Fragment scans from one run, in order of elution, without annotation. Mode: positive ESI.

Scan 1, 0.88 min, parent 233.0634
[mz: 80.9485, height: 215; mz: 82.9454, height: 21; mz: 105.0705, height: 21; mz: 131.0858, height: 34; mz: 133.1010, height: 20; mz: 145.0652, height: 22; mz: 145.1009, height: 38; mz: 159.0801, height: 21; mz: 159.1158, height: 37; mz: 164.9206, height: 1000; mz: 173.0954, height: 44; mz: 173.1315, height: 40; mz: 175.1114, height: 21; mz: 187.1113, height: 29; mz: 191.1068, height: 30; mz: 201.0368, height: 25; mz: 215.0698, height: 26; mz: 215.1055, height: 32; mz: 233.0623, height: 823]

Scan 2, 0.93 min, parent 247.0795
[mz: 81.0342, height: 16; mz: 82.9453, height: 15; mz: 95.0497, height: 18; mz: 100.1129, height: 24; mz: 105.0701, height: 14; mz: 107.0860, height: 14; mz: 109.0289, height: 14; mz: 110.0608, height: 16; mz: 111.0447, height: 18; mz: 119.0859, height: 17; mz: 124.0872, height: 35; mz: 128.0709, height: 16; mz: 131.0858, height: 15; mz: 145.1014, height: 18; mz: 159.0805, height: 19; mz: 169.0981, height: 15; mz: 170.0817, height: 14; mz: 173.0961, height: 21; mz: 183.1174, height: 16; mz: 187.1112, height: 32; mz: 188.1056, height: 16; mz: 201.0909, height: 29; mz: 201.1278, height: 35; mz: 215.0531, height: 34; mz: 229.0865, height: 23; mz: 229.1213, height: 31; mz: 230.1184, height: 20; mz: 247.0792, height: 1000]

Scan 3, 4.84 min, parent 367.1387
[mz: 119.0858, height: 248; mz: 135.0807, height: 199; mz: 147.0807, height: 209; mz: 161.0964, height: 201; mz: 171.1167, height: 249; mz: 173.0959, height: 247; mz: 187.1121, height: 206; mz: 189.0913, height: 199; mz: 201.0909, height: 213; mz: 211.1119, height: 201; mz: 213.1275, height: 193; mz: 215.1072, height: 256; mz: 229.1221, height: 263; mz: 241.1230, height: 202; mz: 243.1027, height: 212; mz: 243.1386, height: 220; mz: 257.1176, height: 360; mz: 259.1338, height: 205; mz: 275.1271, height: 240; mz: 285.1123, height: 413; mz: 285.1483, height: 309; mz: 303.1235, height: 487; mz: 321.1333, height: 341; mz: 331.1210, height: 386; mz: 331.1556, height: 356; mz: 349.1296, height: 635; mz: 349.1673, height: 262; mz: 367.1372, height: 1000]

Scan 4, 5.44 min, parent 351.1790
[mz: 81.0705, height: 42; mz: 109.0653, height: 43; mz: 143.0858, height: 52; mz: 145.1011, height: 59; mz: 157.1011, height: 57; mz: 161.0962, height: 51; mz: 171.1166, height: 55; mz: 173.0966, height: 54; mz: 187.1122, height: 47; mz: 199.1119, height: 53; mz: 213.1275, height: 61; mz: 217.1226, height: 43; mz: 227.1076, height: 52; mz: 241.1217, height: 67; mz: 243.1398, height: 50; mz: 245.1175, height: 67; mz: 259.1332, height: 69; mz: 269.1174, height: 62; mz: 269.1508, height: 52; mz: 273.1137, height: 46; mz: 287.1287, height: 82; mz: 287.1644, height: 65; mz: 305.1393, height: 75; mz: 315.1236, height: 49; mz: 315.1602, height: 61; mz: 333.1338, height: 115; mz: 333.1700, height: 120; mz: 351.1788, height: 1000]

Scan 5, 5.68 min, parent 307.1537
[mz: 105.0703, height: 65; mz: 107.0859, height: 104; mz: 119.0857, height: 92; mz: 131.0493, height: 227; mz: 133.1012, height: 79; mz: 135.0808, height: 85; mz: 137.0597, height: 104; mz: 145.1015, height: 84; mz: 159.1168, height: 148; mz: 163.0754, height: 116; mz: 173.0604, height: 71; mz: 173.0961, height: 82; mz: 173.1329, height: 72; mz: 175.0753, height: 79; mz: 187.0758, height: 75; mz: 187.1118, height: 111; mz: 189.0907, height: 66; mz: 201.1278, height: 66; mz: 205.1222, height: 108; mz: 215.1069, height: 87; mz: 229.1227, height: 61; mz: 243.1003, height: 62; mz: 243.1382, height: 105; mz: 261.1494, height: 89; mz: 271.1334, height: 103; mz: 271.1691, height: 79; mz: 289.1434, height: 283; mz: 307.1528, height: 1000]

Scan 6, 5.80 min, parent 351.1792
[mz: 81.0705, height: 55; mz: 107.0856, height: 55; mz: 109.0652, height: 50; mz: 119.0857, height: 58; mz: 145.1008, height: 57; mz: 157.1010, height: 70; mz: 159.1168, height: 72; mz: 161.0963, height: 52; mz: 171.1167, height: 57; mz: 173.0961, height: 70; mz: 197.1331, height: 52; mz: 199.1119, height: 61; mz: 213.1273, height: 52; mz: 217.1229, height: 55; mz: 241.1221, height: 82; mz: 245.1160, height: 66; mz: 259.1321, height: 72; mz: 269.1170, height: 50; mz: 269.1534, height: 49; mz: 287.1283, height: 116; mz: 287.1640, height: 75; mz: 291.1233, height: 49; mz: 305.1387, height: 100; mz: 315.1230, height: 66; mz: 315.1593, height: 84; mz: 333.1328, height: 126; mz: 333.1697, height: 146; mz: 351.1785, height: 1000]

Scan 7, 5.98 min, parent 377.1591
[mz: 91.0548, height: 95; mz: 93.0703, height: 90; mz: 95.0497, height: 100; mz: 107.0861, height: 105; mz: 109.0652, height: 133; mz: 119.0858, height: 123; mz: 125.0600, height: 90; mz: 147.0806, height: 107; mz: 157.1013, height: 161; mz: 161.0963, height: 103; mz: 171.1173, height: 99; mz: 197.0963, height: 93; mz: 211.1125, height: 99; mz: 213.1263, height: 94; mz: 225.1281, height: 117; mz: 229.1228, height: 94; mz: 253.1227, height: 127; mz: 267.1383, height: 141; mz: 285.1490, height: 122; mz: 295.1330, height: 141; mz: 299.1300, height: 103; mz: 313.1433, height: 233; mz: 331.1548, height: 183; mz: 341.1367, height: 154; mz: 341.1752, height: 117; mz: 359.1496, height: 353; mz: 359.1908, height: 152; mz: 377.1581, height: 1000]

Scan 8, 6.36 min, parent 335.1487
[mz: 105.0703, height: 128; mz: 107.0858, height: 162; mz: 109.0653, height: 147; mz: 119.0858, height: 138; mz: 125.0599, height: 361; mz: 145.1013, height: 151; mz: 149.0963, height: 153; mz: 151.0755, height: 164; mz: 157.1015, height: 129; mz: 159.1165, height: 131; mz: 171.1168, height: 140; mz: 189.0906, height: 150; mz: 197.1326, height: 117; mz: 201.1278, height: 119; mz: 207.0991, height: 218; mz: 215.1071, height: 135; mz: 229.1235, height: 171; mz: 243.1381, height: 168; mz: 257.1182, height: 173; mz: 271.1334, height: 243; mz: 271.1693, height: 174; mz: 275.1283, height: 141; mz: 289.1441, height: 229; mz: 299.1279, height: 161; mz: 299.1647, height: 131; mz: 317.1384, height: 346; mz: 317.1749, height: 178; mz: 335.1473, height: 1000]

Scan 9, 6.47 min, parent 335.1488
[mz: 99.0445, height: 144; mz: 107.0858, height: 128; mz: 121.1016, height: 130; mz: 125.0599, height: 134; mz: 131.0492, height: 289; mz: 149.0964, height: 132; mz: 151.0755, height: 338; mz: 157.1015, height: 144; mz: 161.0598, height: 255; mz: 161.0958, height: 152; mz: 163.0753, height: 185; mz: 175.0755, height: 173; mz: 187.0758, height: 233; mz: 189.0911, height: 230; mz: 207.0997, height: 329; mz: 215.1068, height: 223; mz: 229.1223, height: 173; mz: 243.1377, height: 189; mz: 257.1172, height: 292; mz: 271.1333, height: 256; mz: 271.1656, height: 184; mz: 275.1282, height: 342; mz: 289.1438, height: 252; mz: 299.1284, height: 169; mz: 299.1619, height: 180; mz: 317.1387, height: 472; mz: 317.1752, height: 218; mz: 335.1475, height: 1000]

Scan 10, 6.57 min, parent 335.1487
[mz: 99.0446, height: 167; mz: 105.0706, height: 155; mz: 109.0653, height: 140; mz: 131.0493, height: 209; mz: 145.1013, height: 195; mz: 149.0962, height: 182; mz: 151.0755, height: 212; mz: 157.1015, height: 154; mz: 161.0598, height: 257; mz: 171.1174, height: 146; mz: 173.1326, height: 142; mz: 175.0756, height: 181; mz: 187.0751, height: 170; mz: 189.0911, height: 177; mz: 207.0997, height: 177; mz: 215.1071, height: 164; mz: 229.1225, height: 175; mz: 243.1380, height: 220; mz: 257.1170, height: 249; mz: 271.1334, height: 305; mz: 271.1697, height: 180; mz: 275.1286, height: 298; mz: 289.1441, height: 261; mz: 299.1286, height: 210; mz: 299.1649, height: 173; mz: 317.1385, height: 437; mz: 317.1756, height: 291; mz: 335.1476, height: 1000]

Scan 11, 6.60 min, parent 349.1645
[mz: 81.0704, height: 117; mz: 95.0860, height: 120; mz: 105.0703, height: 132; mz: 119.0858, height: 172; mz: 123.0808, height: 126; mz: 131.0859, height: 137; mz: 133.1016, height: 154; mz: 135.0804, height: 119; mz: 145.1014, height: 168; mz: 157.1012, height: 151; mz: 161.0968, height: 130; mz: 171.1171, height: 117; mz: 187.1120, height: 113; mz: 197.1326, height: 113; mz: 203.1069, height: 110; mz: 215.1068, height: 130; mz: 229.1220, height: 110; mz: 239.1431, height: 148; mz: 243.1385, height: 164; mz: 257.1535, height: 186; mz: 267.1382, height: 135; mz: 285.1484, height: 251; mz: 285.1842, height: 105; mz: 303.1593, height: 258; mz: 313.1436, height: 234; mz: 331.1540, height: 396; mz: 331.1912, height: 241; mz: 349.1632, height: 1000]

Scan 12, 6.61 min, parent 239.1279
[mz: 85.0291, height: 766; mz: 93.0705, height: 338; mz: 95.0861, height: 584; mz: 97.0654, height: 440; mz: 105.0339, height: 345; mz: 107.0859, height: 617; mz: 109.0653, height: 294; mz: 111.0444, height: 293; mz: 111.0808, height: 249; mz: 119.0858, height: 318; mz: 121.0651, height: 255; mz: 123.0806, height: 354; mz: 125.0963, height: 868; mz: 133.1013, height: 426; mz: 137.0963, height: 840; mz: 139.0755, height: 361; mz: 151.1119, height: 269; mz: 153.0909, height: 304; mz: 161.0962, height: 505; mz: 163.0754, height: 636; mz: 175.1120, height: 390; mz: 179.1068, height: 698; mz: 193.1224, height: 466; mz: 197.1173, height: 250; mz: 203.1067, height: 435; mz: 221.1174, height: 915; mz: 221.1528, height: 329; mz: 239.1264, height: 1000]

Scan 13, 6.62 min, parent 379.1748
[mz: 91.0548, height: 103; mz: 93.0703, height: 129; mz: 95.0859, height: 131; mz: 99.0444, height: 150; mz: 105.0703, height: 105; mz: 107.0858, height: 112; mz: 109.0656, height: 137; mz: 119.0858, height: 119; mz: 123.0806, height: 151; mz: 131.0857, height: 104; mz: 133.1014, height: 100; mz: 145.1015, height: 103; mz: 157.1012, height: 145; mz: 161.0958, height: 104; mz: 171.1171, height: 108; mz: 187.1115, height: 100; mz: 227.1435, height: 123; mz: 255.1382, height: 151; mz: 269.1539, height: 193; mz: 273.1477, height: 124; mz: 287.1646, height: 127; mz: 297.1493, height: 131; mz: 315.1592, height: 274; mz: 333.1696, height: 199; mz: 343.1536, height: 191; mz: 361.1643, height: 302; mz: 361.2021, height: 103; mz: 379.1730, height: 1000]

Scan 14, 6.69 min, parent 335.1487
[mz: 95.0860, height: 153; mz: 99.0445, height: 184; mz: 105.0701, height: 142; mz: 107.0860, height: 202; mz: 109.0650, height: 145; mz: 119.0860, height: 165; mz: 131.0857, height: 135; mz: 133.1016, height: 141; mz: 135.0807, height: 164; mz: 145.1012, height: 161; mz: 149.0963, height: 181; mz: 157.1013, height: 160; mz: 159.1169, height: 164; mz: 171.1166, height: 149; mz: 173.0964, height: 128; mz: 187.1116, height: 149; mz: 229.1223, height: 186; mz: 243.1380, height: 193; mz: 257.1514, height: 124; mz: 271.1341, height: 220; mz: 271.1670, height: 187; mz: 275.1286, height: 152; mz: 289.1440, height: 253; mz: 289.1803, height: 136; mz: 299.1652, height: 221; mz: 317.1382, height: 367; mz: 317.1752, height: 316; mz: 335.1473, height: 1000]

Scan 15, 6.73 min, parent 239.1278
[mz: 85.0290, height: 856; mz: 93.0704, height: 360; mz: 95.0860, height: 654; mz: 97.0652, height: 540; mz: 105.0339, height: 469; mz: 105.0702, height: 323; mz: 107.0859, height: 772; mz: 109.1015, height: 273; mz: 119.0857, height: 388; mz: 121.0651, height: 300; mz: 123.0807, height: 330; mz: 125.0963, height: 1000; mz: 133.1012, height: 442; mz: 137.0962, height: 993; mz: 139.0754, height: 457; mz: 153.0910, height: 283; mz: 159.1168, height: 277; mz: 161.0962, height: 582; mz: 161.1325, height: 284; mz: 163.0753, height: 746; mz: 175.1119, height: 434; mz: 179.1067, height: 864; mz: 193.1224, height: 481; mz: 203.1066, height: 439; mz: 203.1431, height: 364; mz: 221.1173, height: 934; mz: 221.1529, height: 492; mz: 239.1265, height: 774]

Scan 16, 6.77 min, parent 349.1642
[mz: 81.0706, height: 122; mz: 93.0704, height: 118; mz: 95.0859, height: 150; mz: 105.0705, height: 119; mz: 107.0859, height: 170; mz: 119.0859, height: 165; mz: 133.1010, height: 139; mz: 145.1017, height: 167; mz: 147.0805, height: 117; mz: 157.1009, height: 138; mz: 159.1177, height: 142; mz: 171.1170, height: 125; mz: 173.0963, height: 144; mz: 201.1273, height: 151; mz: 225.1279, height: 117; mz: 229.1218, height: 162; mz: 239.1434, height: 144; mz: 243.1387, height: 171; mz: 257.1538, height: 187; mz: 267.1378, height: 127; mz: 285.1490, height: 250; mz: 285.1848, height: 157; mz: 303.1596, height: 230; mz: 313.1438, height: 179; mz: 313.1808, height: 149; mz: 331.1540, height: 360; mz: 331.1908, height: 190; mz: 349.1631, height: 1000]

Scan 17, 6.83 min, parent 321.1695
[mz: 81.0705, height: 84; mz: 93.0704, height: 100; mz: 95.0861, height: 81; mz: 107.0857, height: 91; mz: 119.0855, height: 83; mz: 133.1011, height: 95; mz: 135.0806, height: 93; mz: 145.1009, height: 118; mz: 157.1011, height: 105; mz: 159.0804, height: 90; mz: 159.1171, height: 110; mz: 171.1166, height: 98; mz: 183.1168, height: 90; mz: 197.1323, height: 78; mz: 201.1286, height: 99; mz: 215.1071, height: 81; mz: 215.1434, height: 110; mz: 229.1230, height: 91; mz: 229.1582, height: 95; mz: 243.1376, height: 113; mz: 257.1161, height: 80; mz: 257.1539, height: 219; mz: 261.1487, height: 109; mz: 275.1646, height: 186; mz: 285.1490, height: 153; mz: 303.1233, height: 84; mz: 303.1591, height: 333; mz: 321.1683, height: 1000]

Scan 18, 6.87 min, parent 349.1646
[mz: 81.0706, height: 150; mz: 83.0498, height: 150; mz: 93.0706, height: 132; mz: 95.0861, height: 142; mz: 107.0859, height: 174; mz: 109.0653, height: 134; mz: 119.0857, height: 172; mz: 123.0807, height: 141; mz: 133.1018, height: 131; mz: 145.1012, height: 159; mz: 157.1016, height: 161; mz: 159.1172, height: 144; mz: 161.0963, height: 169; mz: 171.1163, height: 155; mz: 187.1117, height: 148; mz: 197.1331, height: 156; mz: 211.1478, height: 149; mz: 243.1386, height: 196; mz: 257.1537, height: 191; mz: 285.1489, height: 308; mz: 285.1848, height: 151; mz: 289.1445, height: 129; mz: 303.1592, height: 274; mz: 313.1437, height: 243; mz: 313.1805, height: 221; mz: 331.1541, height: 360; mz: 331.1913, height: 254; mz: 349.1631, height: 1000]

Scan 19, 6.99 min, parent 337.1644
[mz: 83.0497, height: 256; mz: 95.0861, height: 250; mz: 97.0654, height: 220; mz: 99.0445, height: 351; mz: 105.0703, height: 250; mz: 107.0860, height: 311; mz: 109.0652, height: 277; mz: 119.0859, height: 325; mz: 121.1017, height: 223; mz: 133.1012, height: 283; mz: 145.1014, height: 315; mz: 149.0963, height: 259; mz: 159.1168, height: 269; mz: 161.0961, height: 208; mz: 163.1327, height: 289; mz: 171.1164, height: 278; mz: 185.1324, height: 273; mz: 189.0912, height: 210; mz: 213.1266, height: 249; mz: 227.1424, height: 211; mz: 231.1384, height: 233; mz: 245.1535, height: 430; mz: 255.1372, height: 274; mz: 273.1490, height: 455; mz: 291.1598, height: 310; mz: 301.1438, height: 361; mz: 319.1541, height: 613; mz: 337.1634, height: 1000]

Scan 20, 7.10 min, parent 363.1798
[mz: 81.0705, height: 118; mz: 93.0705, height: 112; mz: 95.0497, height: 101; mz: 105.0704, height: 103; mz: 107.0862, height: 129; mz: 121.1012, height: 136; mz: 123.0803, height: 128; mz: 133.1013, height: 109; mz: 135.0806, height: 127; mz: 145.1013, height: 126; mz: 157.1013, height: 159; mz: 159.1172, height: 108; mz: 161.0963, height: 101; mz: 171.1175, height: 120; mz: 173.0966, height: 115; mz: 185.1330, height: 106; mz: 211.1482, height: 103; mz: 243.1387, height: 110; mz: 257.1532, height: 155; mz: 271.1694, height: 149; mz: 281.1536, height: 129; mz: 285.1490, height: 123; mz: 299.1646, height: 298; mz: 303.1599, height: 112; mz: 317.1750, height: 157; mz: 327.1592, height: 197; mz: 345.1701, height: 367; mz: 363.1787, height: 1000]

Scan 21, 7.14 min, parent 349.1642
[mz: 81.0706, height: 132; mz: 93.0705, height: 157; mz: 95.0862, height: 135; mz: 107.0861, height: 178; mz: 121.1013, height: 135; mz: 123.0806, height: 118; mz: 131.0858, height: 129; mz: 133.1013, height: 170; mz: 135.0807, height: 139; mz: 145.1011, height: 163; mz: 157.1013, height: 137; mz: 159.1170, height: 139; mz: 161.0963, height: 131; mz: 171.1169, height: 153; mz: 197.1333, height: 130; mz: 229.1219, height: 125; mz: 243.1381, height: 157; mz: 257.1537, height: 190; mz: 267.1385, height: 137; mz: 285.1488, height: 251; mz: 285.1854, height: 158; mz: 303.1595, height: 258; mz: 313.1433, height: 184; mz: 313.1804, height: 202; mz: 331.1540, height: 378; mz: 331.1914, height: 267; mz: 331.2367, height: 121; mz: 349.1631, height: 1000]

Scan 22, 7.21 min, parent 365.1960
[mz: 93.0704, height: 147; mz: 95.0861, height: 191; mz: 105.0702, height: 130; mz: 107.0861, height: 201; mz: 109.0655, height: 178; mz: 109.1017, height: 141; mz: 119.0858, height: 189; mz: 133.1016, height: 131; mz: 135.0807, height: 153; mz: 145.1015, height: 144; mz: 147.0805, height: 143; mz: 157.1011, height: 157; mz: 161.0965, height: 147; mz: 171.1171, height: 145; mz: 177.0911, height: 134; mz: 185.1330, height: 153; mz: 213.1278, height: 130; mz: 235.0703, height: 290; mz: 283.1693, height: 186; mz: 301.1442, height: 205; mz: 301.1803, height: 217; mz: 319.1550, height: 169; mz: 319.1915, height: 133; mz: 329.1375, height: 168; mz: 329.1751, height: 277; mz: 347.1485, height: 153; mz: 347.1854, height: 260; mz: 365.1942, height: 1000]

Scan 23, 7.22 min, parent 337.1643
[mz: 87.0448, height: 256; mz: 93.0704, height: 289; mz: 95.0861, height: 263; mz: 99.0445, height: 311; mz: 105.0703, height: 317; mz: 107.0859, height: 290; mz: 109.0652, height: 308; mz: 119.0858, height: 344; mz: 121.1014, height: 227; mz: 123.0805, height: 276; mz: 133.1011, height: 279; mz: 145.0859, height: 457; mz: 145.1014, height: 323; mz: 149.0963, height: 227; mz: 157.1009, height: 250; mz: 161.0961, height: 234; mz: 173.1326, height: 228; mz: 187.1117, height: 230; mz: 245.1536, height: 272; mz: 255.1381, height: 335; mz: 259.1322, height: 355; mz: 273.1487, height: 400; mz: 291.1596, height: 266; mz: 301.1436, height: 398; mz: 301.1799, height: 258; mz: 319.1540, height: 674; mz: 319.1906, height: 342; mz: 337.1627, height: 1000]

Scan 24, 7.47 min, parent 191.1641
[mz: 95.0496, height: 42; mz: 96.0529, height: 36; mz: 103.0394, height: 36; mz: 105.0339, height: 791; mz: 106.0371, height: 1000; mz: 112.0759, height: 43; mz: 113.0793, height: 44; mz: 117.0548, height: 143; mz: 145.1012, height: 24]

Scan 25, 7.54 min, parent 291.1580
[mz: 93.0703, height: 45; mz: 105.0702, height: 58; mz: 107.0861, height: 61; mz: 119.0858, height: 60; mz: 121.1016, height: 51; mz: 133.1013, height: 67; mz: 143.0855, height: 45; mz: 145.1012, height: 77; mz: 157.1011, height: 80; mz: 159.1171, height: 58; mz: 161.0963, height: 47; mz: 163.1118, height: 49; mz: 171.1170, height: 94; mz: 185.1328, height: 68; mz: 189.1276, height: 53; mz: 203.1065, height: 51; mz: 213.1271, height: 45; mz: 217.1225, height: 45; mz: 227.1427, height: 70; mz: 231.1016, height: 46; mz: 231.1376, height: 77; mz: 245.1172, height: 47; mz: 245.1534, height: 116; mz: 255.1386, height: 65; mz: 273.1131, height: 70; mz: 273.1484, height: 142; mz: 273.1843, height: 63; mz: 291.1572, height: 1000]

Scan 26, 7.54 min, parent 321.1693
[mz: 81.0704, height: 119; mz: 93.0705, height: 145; mz: 95.0859, height: 127; mz: 105.0705, height: 146; mz: 107.0860, height: 166; mz: 109.1016, height: 129; mz: 119.0858, height: 165; mz: 121.1014, height: 120; mz: 133.1013, height: 168; mz: 135.0814, height: 133; mz: 145.1012, height: 183; mz: 149.0963, height: 132; mz: 157.1011, height: 159; mz: 159.1167, height: 196; mz: 171.1170, height: 139; mz: 173.0963, height: 140; mz: 185.1323, height: 117; mz: 201.1273, height: 150; mz: 215.1436, height: 156; mz: 229.1588, height: 133; mz: 243.1379, height: 139; mz: 257.1540, height: 244; mz: 261.1476, height: 146; mz: 275.1646, height: 209; mz: 285.1488, height: 204; mz: 303.1591, height: 494; mz: 303.1954, height: 135; mz: 321.1684, height: 1000]

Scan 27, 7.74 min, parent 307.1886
[mz: 85.0653, height: 52; mz: 93.0703, height: 51; mz: 95.0861, height: 43; mz: 105.0703, height: 41; mz: 107.0859, height: 67; mz: 109.0648, height: 43; mz: 109.1017, height: 39; mz: 119.0857, height: 48; mz: 121.1015, height: 58; mz: 123.0808, height: 41; mz: 133.1013, height: 62; mz: 145.1012, height: 49; mz: 151.0754, height: 47; mz: 153.0908, height: 41; mz: 157.1009, height: 39; mz: 159.1167, height: 60; mz: 173.0959, height: 52; mz: 187.1119, height: 51; mz: 201.1278, height: 49; mz: 205.1216, height: 41; mz: 229.1223, height: 44; mz: 243.1379, height: 51; mz: 247.1318, height: 39; mz: 261.1476, height: 50; mz: 271.1683, height: 51; mz: 289.1428, height: 72; mz: 289.1791, height: 103; mz: 307.1873, height: 1000]

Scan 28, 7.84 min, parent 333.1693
[mz: 81.0706, height: 148; mz: 93.0706, height: 189; mz: 95.0863, height: 202; mz: 105.0702, height: 157; mz: 107.0860, height: 136; mz: 119.0859, height: 188; mz: 121.1014, height: 155; mz: 131.0859, height: 140; mz: 133.1014, height: 127; mz: 145.1021, height: 187; mz: 147.1170, height: 130; mz: 157.1016, height: 132; mz: 159.1167, height: 171; mz: 171.1175, height: 146; mz: 177.0914, height: 125; mz: 185.1330, height: 131; mz: 199.1489, height: 140; mz: 227.1434, height: 149; mz: 241.1590, height: 126; mz: 269.1543, height: 250; mz: 269.1902, height: 142; mz: 273.1493, height: 167; mz: 287.1644, height: 277; mz: 297.1487, height: 175; mz: 297.1851, height: 176; mz: 315.1591, height: 306; mz: 315.1959, height: 347; mz: 333.1682, height: 1000]

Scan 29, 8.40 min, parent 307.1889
[mz: 81.0706, height: 44; mz: 83.0863, height: 53; mz: 93.0705, height: 51; mz: 95.0860, height: 61; mz: 105.0700, height: 44; mz: 107.0860, height: 109; mz: 109.0653, height: 41; mz: 109.1016, height: 55; mz: 119.0859, height: 59; mz: 121.1015, height: 65; mz: 123.0805, height: 44; mz: 133.1014, height: 65; mz: 135.0807, height: 68; mz: 145.1011, height: 51; mz: 149.0600, height: 58; mz: 149.0965, height: 50; mz: 159.1168, height: 64; mz: 161.0965, height: 48; mz: 173.0963, height: 40; mz: 173.1327, height: 45; mz: 187.1118, height: 65; mz: 205.1225, height: 96; mz: 243.1746, height: 93; mz: 261.1858, height: 67; mz: 271.1694, height: 84; mz: 289.1441, height: 41; mz: 289.1796, height: 136; mz: 307.1880, height: 1000]

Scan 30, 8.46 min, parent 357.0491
[mz: 75.0268, height: 38; mz: 81.0705, height: 33; mz: 83.0498, height: 28; mz: 91.0580, height: 1000; mz: 93.0370, height: 42; mz: 93.0705, height: 26; mz: 95.0497, height: 32; mz: 95.0860, height: 30; mz: 105.0705, height: 34; mz: 107.0859, height: 37; mz: 109.1017, height: 29; mz: 114.0737, height: 75; mz: 121.0653, height: 28; mz: 121.1018, height: 35; mz: 131.0858, height: 30; mz: 133.1016, height: 36; mz: 135.0807, height: 24; mz: 135.1169, height: 34; mz: 145.1015, height: 30; mz: 149.0602, height: 24; mz: 157.1016, height: 28; mz: 173.0964, height: 24; mz: 311.1670, height: 27; mz: 324.9864, height: 227; mz: 339.1604, height: 49; mz: 339.1957, height: 28; mz: 341.0182, height: 42; mz: 342.9969, height: 265]

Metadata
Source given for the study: environmental samples
Instrument: Q Exactive
Preparation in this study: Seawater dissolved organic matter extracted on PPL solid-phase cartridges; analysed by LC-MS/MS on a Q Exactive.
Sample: extract: PPL solid phase extraction; setting: coastal survey (SMART); material: seawater dissolved organic matter (PPL extract)
Title: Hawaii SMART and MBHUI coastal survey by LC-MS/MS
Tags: DOM, Hawaii, Non-targeted LC-MS/MS
Repository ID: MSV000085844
